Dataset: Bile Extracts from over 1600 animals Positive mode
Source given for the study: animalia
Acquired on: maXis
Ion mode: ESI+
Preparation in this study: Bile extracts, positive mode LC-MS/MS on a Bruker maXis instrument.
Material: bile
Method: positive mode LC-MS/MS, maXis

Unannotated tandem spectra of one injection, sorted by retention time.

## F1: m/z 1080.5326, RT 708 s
#mz|RelativeIntensity (%)
945.5820|2
877.5953|5
876.5753|8
811.6033|3
810.5786|22
810.5296|8
809.5859|49
809.3899|3
808.5812|100
808.2885|2
806.5331|5
782.5503|3
751.5020|3
750.5150|9
749.4987|24
626.5203|7
625.5122|8
603.5267|3
226.9484|3
193.1342|2
164.9913|3
146.9811|12

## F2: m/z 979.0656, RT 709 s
#mz|RelativeIntensity (%)
877.5409|8
876.5421|12
810.5943|14
810.5376|6
809.5895|57
809.4305|7
808.5776|100
808.4636|10
808.4120|9
783.5949|5
780.5598|6
751.4949|6
750.5073|11
749.5081|19
626.4777|5
625.5262|7
462.9471|6
430.9125|7
290.1282|6
226.9370|6
195.0936|5
158.9707|6

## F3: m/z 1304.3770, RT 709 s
#mz|RelativeIntensity (%)
877.5555|11
876.6013|17
876.5170|8
811.5377|7
810.6127|11
810.5578|8
809.5925|41
809.5001|7
808.5807|100
808.4333|7
808.3814|10
782.6107|6
750.5041|6
270.9945|5

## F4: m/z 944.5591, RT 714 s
#mz|RelativeIntensity (%)
811.5871|2
810.5922|16
809.5855|51
809.4066|3
808.5833|100
808.4524|8
806.5166|3
806.4816|3
752.5316|2
751.5190|5
751.4832|4
750.5136|18
750.3985|3
749.5065|44
627.5277|4
627.4703|2
626.5181|15
625.5154|34
604.5534|4
603.5292|11
465.2381|2
146.9820|45

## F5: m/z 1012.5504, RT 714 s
#mz|RelativeIntensity (%)
878.6087|2
877.5789|3
876.5839|7
876.5344|3
811.5907|5
810.5928|19
809.5900|54
809.4739|5
809.3703|2
808.5825|100
808.4297|7
808.3472|3
751.5133|5
750.5150|13
749.5070|28
626.5233|12
626.4556|3
625.5186|15
603.5409|6
603.4920|3
226.9578|3
146.9816|17

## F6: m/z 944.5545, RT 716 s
#mz|RelativeIntensity (%)
877.5576|2
876.5775|2
811.5787|3
810.5889|18
809.5825|52
809.3967|3
808.5793|100
808.4050|4
751.5151|9
750.5076|22
749.5084|44
627.5256|5
626.5171|17
625.5162|39
625.3936|6
604.5353|5
603.5328|14
465.2369|3
164.9965|3
146.9806|34

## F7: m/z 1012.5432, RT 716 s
#mz|RelativeIntensity (%)
877.5801|6
876.5573|5
811.6057|4
811.5521|4
810.5858|13
809.5845|46
809.4453|5
808.5826|100
808.3462|3
751.5180|4
750.5117|12
750.3895|3
749.5057|28
627.5022|2
626.5193|6
625.5190|19
603.5209|5
524.3026|3
226.9426|3
164.9961|3
146.9809|20

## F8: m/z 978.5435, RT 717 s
#mz|RelativeIntensity (%)
876.5870|13
811.6014|13
810.5983|16
810.5009|8
809.5917|48
809.5256|16
809.3156|6
808.5778|100
808.4459|16
782.5645|8
750.5121|6
749.5128|16
504.1125|6
503.1077|7
430.8916|6
429.0824|8
355.0530|9
299.0646|16
295.0900|8
239.0906|14
226.9505|6
146.9849|6

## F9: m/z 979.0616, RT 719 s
#mz|RelativeIntensity (%)
876.5485|8
810.5928|13
810.5342|8
809.5907|44
808.5839|100
808.4872|20
808.3647|7
750.5124|8
749.5194|13
505.0792|6
503.1081|7
430.9118|9
429.0966|22
369.1182|6
359.0229|6
355.0707|16
299.0608|23
239.1045|7
226.9427|10
221.0902|6
167.0642|6
146.9811|19

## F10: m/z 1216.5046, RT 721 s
#mz|RelativeIntensity (%)
944.5392|5
944.4596|4
877.5699|6
876.5778|17
835.5948|8
834.6113|11
811.5815|4
810.5991|18
809.5894|60
809.4469|5
808.5847|100
808.4688|10
808.3239|5
783.5074|4
782.5679|10
750.4805|7
749.5078|27
749.4410|6
651.5265|4
625.5074|5
184.0804|10
146.9865|13

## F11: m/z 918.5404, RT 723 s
#mz|RelativeIntensity (%)
844.6639|11
843.6544|13
808.5810|32
784.5759|8
783.5631|32
783.5009|13
782.5715|81
781.5448|15
780.5308|17
749.4749|9
724.4935|22
723.4941|35
723.3749|8
722.4832|13
600.5287|12
599.4949|35
599.4309|9
577.5182|27
577.4310|9
510.2812|8
226.9507|16
146.9834|100

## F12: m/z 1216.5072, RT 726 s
#mz|RelativeIntensity (%)
1214.3176|4
944.5474|7
878.5515|4
877.5721|12
876.5628|15
837.5992|5
835.5943|10
834.5851|11
810.5968|20
809.5911|39
809.5045|10
808.5806|100
782.5670|5
776.5312|5
751.4922|4
750.5089|6
749.5135|12
625.5046|6
599.5013|5
226.9440|4
184.0686|8
146.9850|7

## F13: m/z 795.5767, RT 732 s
#mz|RelativeIntensity (%)
787.6024|7
786.6023|20
784.5751|9
783.5692|15
782.5679|44
781.5547|8
780.5543|9
750.5099|11
749.5120|32
737.5105|6
736.5488|5
736.5115|6
724.5007|9
723.4909|13
721.4833|5
626.5135|9
625.5101|18
603.5378|6
599.4973|14
185.0773|7
184.0732|100
146.9826|42

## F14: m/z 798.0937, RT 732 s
#mz|RelativeIntensity (%)
796.5901|14
795.6354|7
787.6097|8
786.5968|15
784.5731|5
783.5728|16
782.5659|38
780.5474|8
750.5119|14
749.5094|23
737.5255|8
724.5006|5
723.4929|20
626.5153|8
625.5193|18
613.5222|8
599.4955|13
577.5153|5
226.9519|5
185.0743|7
184.0736|100
146.9814|48

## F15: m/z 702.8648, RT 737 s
#mz|RelativeIntensity (%)
430.9153|7
362.9203|12
294.9399|3
227.9545|4
226.9518|100
226.8854|2
184.0733|16
158.9644|26

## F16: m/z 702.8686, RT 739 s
#mz|RelativeIntensity (%)
626.4872|2
514.8864|2
498.9043|2
430.9168|17
364.9290|2
363.9262|4
362.9225|20
362.8473|2
339.2899|3
325.2029|2
294.9313|4
294.8745|2
282.8936|2
280.8957|3
227.9595|3
226.9512|100
184.0719|58
158.9633|17
104.0970|2

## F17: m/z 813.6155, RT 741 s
#mz|RelativeIntensity (%)
811.6074|2
810.5895|6
809.5848|7
751.5190|4
750.5135|6
628.5346|3
627.5229|8
626.5162|10
625.5109|3
605.5387|2
604.5346|6
506.3565|3
502.3307|3
185.0763|6
184.0732|100
146.9821|24

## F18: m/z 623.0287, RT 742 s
#mz|RelativeIntensity (%)
623.0321|73
558.0096|29
541.0162|10
540.9861|8
540.0080|100
477.9845|39
475.9916|17
457.9839|10
455.9874|23
416.9809|6
415.9599|14
413.9695|14
393.9562|16
391.9759|5
373.9695|9
353.9546|9
351.9600|6
331.9545|14
291.9409|5
289.9390|7
288.9283|6
184.0754|5

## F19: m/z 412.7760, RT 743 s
#mz|RelativeIntensity (%)
360.2292|4
359.2417|12
355.2148|15
355.1571|3
341.2240|6
339.2097|7
338.2076|22
337.2023|100
320.2009|3
319.1889|14
258.0291|3
216.9855|4
216.9640|2
184.0684|5
181.0261|5
163.0163|13
125.0003|6

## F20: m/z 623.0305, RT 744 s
#mz|RelativeIntensity (%)
623.0316|100
558.0184|34
541.0059|17
540.0013|79
478.9804|6
477.9867|37
476.9901|5
475.9867|21
457.9854|8
455.9835|20
415.9652|11
413.9679|8
393.9742|23
353.9521|7
351.9578|9
333.9528|4
331.9576|16
291.9363|4
289.9411|5
274.9283|6
269.9327|5
125.9897|4

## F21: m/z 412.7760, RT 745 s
#mz|RelativeIntensity (%)
360.2191|4
359.2442|9
356.2148|4
355.2134|15
341.2372|10
339.2010|5
338.2078|19
338.1433|2
337.2031|100
320.2013|3
319.1925|16
311.2893|4
224.1062|2
216.9761|3
184.0768|5
181.0239|3
163.0158|15
124.9995|7

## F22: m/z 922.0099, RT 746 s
#mz|RelativeIntensity (%)
922.0184|100
808.5637|13
789.9753|5
749.4076|6
713.6553|6
627.4164|5
538.1956|5
503.3301|5
478.3270|7
390.0458|5
302.1328|5
262.0092|6
220.0452|5
204.0886|7
186.0732|7
184.0758|14
184.0325|5
146.9809|7

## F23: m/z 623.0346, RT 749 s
#mz|RelativeIntensity (%)
623.0319|98
559.0165|5
558.0152|30
541.0097|14
540.0038|100
478.9981|6
477.9893|44
475.9883|19
457.9851|8
455.9888|17
416.9656|8
415.9737|13
413.9795|14
393.9695|20
373.9670|7
351.9591|13
333.9514|5
331.9517|16
329.9610|5
291.9400|5
289.9403|8
245.9398|5

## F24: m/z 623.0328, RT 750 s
#mz|RelativeIntensity (%)
623.0325|100
559.0043|6
558.0209|38
541.0090|13
540.0084|94
477.9909|44
475.9967|24
457.9862|8
455.9872|24
415.9699|16
413.9775|14
395.9662|6
393.9726|24
373.9598|4
371.9600|4
353.9555|5
351.9646|10
331.9546|17
290.9272|6
289.9393|7
287.9474|6
269.9327|5

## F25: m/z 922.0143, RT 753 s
#mz|RelativeIntensity (%)
922.0137|100
778.5388|3
762.7424|4
750.6381|4
712.1796|4
679.9020|3
677.9952|3
622.7723|3
621.9788|3
459.8061|3
302.1446|3
301.1433|4
301.0747|4
95.0031|3

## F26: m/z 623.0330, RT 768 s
#mz|RelativeIntensity (%)
623.0340|100
559.0211|6
558.0160|34
541.0150|13
540.0060|99
478.9870|7
477.9881|43
475.9925|29
457.9817|8
455.9873|24
415.9752|18
413.9759|17
393.9693|25
391.9741|5
373.9678|5
353.9533|6
351.9586|9
331.9532|13
290.9286|5
289.9450|9
269.9360|5
125.9932|5

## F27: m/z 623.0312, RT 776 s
#mz|RelativeIntensity (%)
623.0329|91
559.0188|5
558.0170|34
541.0123|12
540.0063|100
478.9913|7
477.9905|44
475.9951|22
457.9842|6
455.9893|23
415.9719|13
413.9731|15
395.9729|7
393.9694|27
353.9565|6
351.9607|11
333.9458|4
331.9532|13
291.9338|5
290.9318|5
289.9412|8
269.9356|5

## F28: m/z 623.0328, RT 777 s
#mz|RelativeIntensity (%)
623.0314|85
559.0208|5
558.0154|29
541.0095|11
540.0054|100
478.9902|5
477.9898|34
475.9933|28
457.9869|8
455.9827|19
415.9727|13
413.9739|13
395.9724|4
393.9705|24
353.9548|6
351.9586|8
331.9542|12
291.9424|4
290.9281|6
289.9461|8
287.9488|5
269.9360|5

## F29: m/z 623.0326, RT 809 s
#mz|RelativeIntensity (%)
623.0312|88
559.0213|4
558.0180|30
541.0073|11
540.0054|100
478.9904|5
477.9891|43
475.9944|21
457.9810|7
455.9877|20
415.9697|14
413.9784|16
393.9690|22
373.9644|4
353.9550|6
351.9579|10
331.9530|14
329.9562|5
290.9255|4
289.9448|7
287.9475|6
269.9375|5

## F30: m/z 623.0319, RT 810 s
#mz|RelativeIntensity (%)
623.0315|100
558.0173|32
541.0078|14
540.0061|99
477.9889|37
475.9957|23
457.9845|9
455.9871|19
415.9725|15
413.9779|15
395.9658|4
393.9717|22
373.9664|4
353.9481|5
351.9582|8
333.9501|4
331.9554|12
290.9280|5
289.9445|7
287.9457|4
269.9406|5
125.9917|4
